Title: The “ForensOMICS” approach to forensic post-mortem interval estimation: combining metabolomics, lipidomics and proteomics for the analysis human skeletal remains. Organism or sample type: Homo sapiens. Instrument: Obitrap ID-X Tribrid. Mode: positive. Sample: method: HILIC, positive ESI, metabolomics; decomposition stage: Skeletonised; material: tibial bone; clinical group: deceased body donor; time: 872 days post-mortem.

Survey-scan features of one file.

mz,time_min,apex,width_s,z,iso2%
144.076,7.06,9.9e4,6,-,-
352.148,7.06,7.0e4,7,-,-
330.165,7.07,5.2e5,7,1,-
312.155,7.07,1.3e5,6,-,-
106.050,7.08,6.7e4,5,-,-
821.569,7.10,7.3e4,3,-,-
377.316,7.10,6.5e4,4,-,-
113.963,7.10,5.4e4,6,-,-
173.461,7.11,6.4e4,6,-,-
127.086,7.12,1.3e5,5,-,-
226.155,7.12,8.2e4,5,-,-
191.053,7.16,8.3e4,5,-,-
217.154,7.16,5.7e4,5,-,-
508.659,7.17,1.4e5,5,-,-
284.206,7.17,9.4e4,9,-,-
139.123,7.17,8.6e4,9,-,-
653.413,7.17,8.1e4,4,-,-
607.428,7.17,8.0e4,4,-,-
593.087,7.17,7.6e4,3,-,-
369.177,7.17,7.4e4,13,-,-
636.444,7.17,7.4e4,2,-,-
134.117,7.17,7.1e4,6,-,-
749.037,7.17,6.9e4,5,-,-
673.496,7.17,6.5e4,6,2,-
682.497,7.20,2.4e5,3,-,-
712.507,7.20,1.3e5,4,-,-
355.245,7.20,1.1e5,2,-,-
876.660,7.20,8.5e4,5,-,-
297.191,7.20,8.2e4,3,-,-
173.458,7.20,8.0e4,2,-,-
636.778,7.20,7.2e4,5,-,-
596.303,7.20,7.0e4,2,-,-
907.562,7.20,6.3e4,5,-,-
773.616,7.20,6.3e4,2,-,-
597.046,7.20,6.1e4,6,-,-
744.582,7.20,6.0e4,5,-,-
466.410,7.20,6.0e4,3,-,-
536.403,7.20,5.8e4,5,-,-
464.299,7.20,5.5e4,4,-,-
607.762,7.20,5.5e4,5,-,-
638.699,7.21,5.6e4,27,-,-
113.071,7.22,1.2e5,4,-,-
245.185,7.23,1.1e5,5,-,-
141.958,7.26,1.7e5,4,-,-
182.985,7.26,9.7e4,8,-,-
399.358,7.26,7.3e4,5,-,-
402.213,7.26,6.5e4,4,-,-
159.969,7.27,5.3e4,8,-,-
826.502,7.28,4.6e5,4,1,13
145.133,7.28,6.7e4,5,-,-
427.277,7.29,5.4e5,3,1,-
118.097,7.29,4.6e5,2,-,-
461.262,7.29,1.8e5,3,1,-
363.300,7.29,1.4e5,4,-,-
181.025,7.29,1.0e5,3,-,-
230.175,7.29,9.4e4,4,-,-
735.295,7.29,8.5e4,4,1,-
346.183,7.29,7.3e4,2,-,-
183.023,7.29,6.9e4,2,-,-
270.108,7.29,6.4e4,7,-,-
364.304,7.29,5.8e4,2,-,-
126.055,7.29,3.4e5,7,-,-
330.165,7.29,1.9e5,5,1,-
173.139,7.29,1.8e5,4,-,-
173.461,7.29,1.4e5,3,-,-
390.211,7.29,6.5e4,3,-,-
160.133,7.29,6.2e4,5,-,-
312.155,7.29,6.2e4,6,-,-
368.229,7.30,9.6e4,4,-,-
118.097,7.31,6.2e5,4,1,-
385.343,7.34,1.0e5,10,1,-
572.232,7.35,3.4e5,4,1,-
595.308,7.35,1.6e5,5,1,-
603.161,7.35,1.0e5,6,1,-
475.218,7.35,6.1e4,4,-,-
141.077,7.37,1.4e5,4,-,-
885.448,7.39,1.0e5,4,1,-
404.229,7.40,4.3e5,3,1,-
755.529,7.40,2.6e5,2,-,-
731.457,7.40,2.2e5,2,1,-
643.405,7.40,1.9e5,6,-,-
535.901,7.40,1.6e5,6,-,-
778.044,7.40,1.5e5,3,2,-
462.282,7.40,1.3e5,3,-,-
372.259,7.40,1.3e5,3,-,-
416.285,7.40,1.3e5,3,-,-
460.311,7.40,1.3e5,2,-,-
328.232,7.40,1.2e5,4,-,-
548.392,7.40,1.2e5,10,-,-
684.559,7.40,1.1e5,2,-,-
775.984,7.40,1.1e5,2,2,-
800.057,7.40,1.1e5,3,-,-
426.211,7.40,1.0e5,3,-,-
284.206,7.40,1.0e5,3,-,-
717.521,7.40,8.5e4,3,-,-
533.717,7.40,8.3e4,10,-,-
611.052,7.40,8.1e4,3,3,-
721.505,7.40,8.0e4,6,-,-
115.086,7.40,8.0e4,4,-,-
504.337,7.40,8.0e4,2,-,-
666.421,7.40,7.9e4,2,-,-
865.594,7.40,7.0e4,3,-,-
554.058,7.40,6.8e4,3,-,-
556.441,7.40,6.7e4,2,-,-
695.509,7.40,6.2e4,2,-,-
863.535,7.40,6.1e4,3,2,-
511.829,7.40,6.0e4,4,-,-
740.036,7.40,6.0e4,3,-,-
313.150,7.40,5.8e4,6,-,-
812.450,7.40,5.6e4,2,-,-
342.212,7.40,5.4e4,2,-,-
100.112,7.40,5.4e4,7,-,-
136.087,7.41,7.2e4,5,-,-
146.117,7.42,1.5e5,6,-,-
303.883,7.43,4.2e5,39,-,-
129.102,7.43,2.3e5,5,-,-
306.891,7.43,1.0e5,11,-,-
476.214,7.43,6.9e4,6,-,-
587.738,7.43,5.9e4,16,-,-
375.203,7.43,5.7e4,3,-,-
126.055,7.44,3.1e5,3,-,-
428.298,7.46,4.7e5,3,-,-
158.117,7.46,1.1e5,5,-,-
385.245,7.46,9.2e4,3,-,-
521.335,7.46,8.5e4,19,-,-
387.260,7.46,8.5e4,3,-,-
734.520,7.46,7.0e4,17,-,-
393.209,7.46,6.4e4,10,-,-
993.746,7.46,6.1e4,4,-,-
240.180,7.46,6.0e4,16,-,-
173.103,7.46,5.8e4,18,-,-
548.364,7.46,5.4e4,12,-,-
124.058,7.48,5.7e5,2,1,-
392.227,7.48,2.9e5,3,-,-
357.261,7.48,2.6e5,2,-,-
145.133,7.48,2.2e5,3,-,-
756.031,7.48,1.9e5,3,-,-
712.508,7.48,1.4e5,6,-,-
582.291,7.48,1.4e5,4,1,-
493.650,7.48,1.2e5,9,-,-
143.070,7.48,1.0e5,6,-,-
141.060,7.48,1.0e5,5,-,-
728.587,7.48,9.9e4,4,-,-
266.186,7.48,9.2e4,2,-,-
568.398,7.48,8.0e4,3,-,-
668.482,7.48,7.7e4,6,-,-
539.383,7.48,7.6e4,6,-,-
784.489,7.48,7.5e4,6,-,-
594.946,7.48,7.0e4,10,-,-
349.183,7.48,6.6e4,9,-,-
625.728,7.48,6.4e4,8,-,-
578.412,7.48,6.3e4,4,-,-
700.555,7.48,6.3e4,8,-,-
125.986,7.48,6.3e4,46,-,-
843.581,7.48,6.2e4,7,-,-
552.483,7.48,6.1e4,4,-,-
842.024,7.48,5.9e4,9,-,-
570.288,7.48,5.8e4,7,-,-
307.970,7.50,9.0e4,5,-,-
257.993,7.50,6.3e4,5,-,-
185.029,7.50,6.0e4,5,-,-
124.058,7.52,6.3e5,3,1,-
299.207,7.52,2.7e5,5,-,-
159.124,7.52,2.4e5,6,-,-
328.232,7.52,9.5e4,19,-,-
176.128,7.52,8.2e4,5,-,-
163.047,7.52,6.2e4,5,-,-
130.159,7.53,5.2e5,22,-,-
215.139,7.53,4.4e5,6,1,-
659.982,7.53,3.2e5,11,-,-
747.533,7.53,3.0e5,11,1,-
645.465,7.53,2.5e5,3,-,-
689.491,7.53,2.5e5,2,2,-
769.546,7.53,2.2e5,2,-,-
623.451,7.53,2.2e5,11,-,-
667.478,7.53,2.1e5,6,-,-
549.917,7.53,1.8e5,6,-,-
513.386,7.53,1.0e5,10,-,-
491.374,7.53,7.8e4,11,-,-
879.611,7.53,7.3e4,6,-,-
553.725,7.53,6.2e4,6,-,-
841.523,7.53,6.1e4,2,-,-
656.529,7.53,6.0e4,3,-,-
200.139,7.53,6.0e4,4,-,-
836.588,7.53,5.9e4,2,-,-
581.702,7.53,5.7e4,3,-,-
901.624,7.53,5.5e4,3,2,-
458.228,7.55,7.2e4,4,-,-
173.461,7.55,1.7e5,3,-,-
123.059,7.55,9.3e4,8,-,-
274.150,7.56,7.9e4,5,-,-
132.102,7.57,8.6e4,5,-,-
758.370,7.58,1.1e5,5,1,-
415.255,7.58,9.3e4,6,-,-
357.311,7.58,6.0e4,5,-,-
142.086,7.58,5.5e4,6,-,-
735.295,7.59,2.7e5,5,1,-
766.224,7.59,1.1e5,4,1,-
164.128,7.63,2.8e5,5,1,-
509.334,7.63,2.2e5,4,1,-
